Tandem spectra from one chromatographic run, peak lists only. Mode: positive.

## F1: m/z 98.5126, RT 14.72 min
# Minor
82.9961 87.0686 88.0064 88.0262 92.9489
# Intermediate
78.0008 97.0118
# Dominant
87.0047 96.0106

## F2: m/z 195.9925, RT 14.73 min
# Minor
97.9598 102.9471 119.9517 120.9511 129.9989 134.9620 140.9497 142.9551 143.9309 145.9335 149.9624 153.9374 153.9763 154.9657 167.9691 168.9786 171.9517 172.9135 179.9873 182.9595 191.9889
# Intermediate
117.9334 131.9563 132.9561 150.9664 172.9794
# Dominant
155.9733 173.9834

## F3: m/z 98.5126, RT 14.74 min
# Minor
78.0018 86.0058 88.0030 90.9485 95.0128 97.0093
# Dominant
87.0049 96.0093

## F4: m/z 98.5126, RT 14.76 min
# Minor
77.9999 79.0177 87.0524 87.0672 89.9512 89.9658 90.9453 94.0110 94.9862 95.0183 95.0535 97.0089
# Intermediate
86.0084
# Dominant
87.0048 96.0102

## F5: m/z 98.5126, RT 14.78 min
# Minor
77.9989 86.9803 88.0036 88.0223 90.9494
# Intermediate
86.0057 97.0109
# Dominant
87.0054 96.0095

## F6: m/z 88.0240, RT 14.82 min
# Intermediate
86.5070
# Dominant
86.0083

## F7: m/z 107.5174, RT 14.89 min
# Intermediate
77.9992 89.9703 96.0075 97.0127 97.0280 97.9913
# Dominant
86.0073 87.0042 95.0116

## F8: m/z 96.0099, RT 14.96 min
# Minor
78.0010 85.9965 86.0089 88.0030 88.9548 89.0007 89.9629 90.9501 94.0646
# Dominant
87.0060 96.0107

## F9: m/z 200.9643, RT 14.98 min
# Minor
117.9409 125.9657 126.9704 129.9919 137.9651 138.0654 140.9444 145.9308 151.9796 153.9579 158.0101 160.9572 178.9847 185.9786
# Intermediate
118.9423 128.9492 131.9692 135.9486 136.9557 146.9593 147.9769 155.9746 159.9639 177.9840 195.9658
# Dominant
158.9616 176.9713 177.9539

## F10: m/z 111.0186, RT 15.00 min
# Minor
78.0007 81.9367 86.0067 88.0059 88.9502 90.9493 95.9273 97.0136 97.9529 98.0058 99.0137 99.9485 105.0183 106.0159 106.9439 108.9585
# Intermediate
96.0098
# Dominant
87.0051

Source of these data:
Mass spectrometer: maXis 4G
Sample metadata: run type: blank
Dataset: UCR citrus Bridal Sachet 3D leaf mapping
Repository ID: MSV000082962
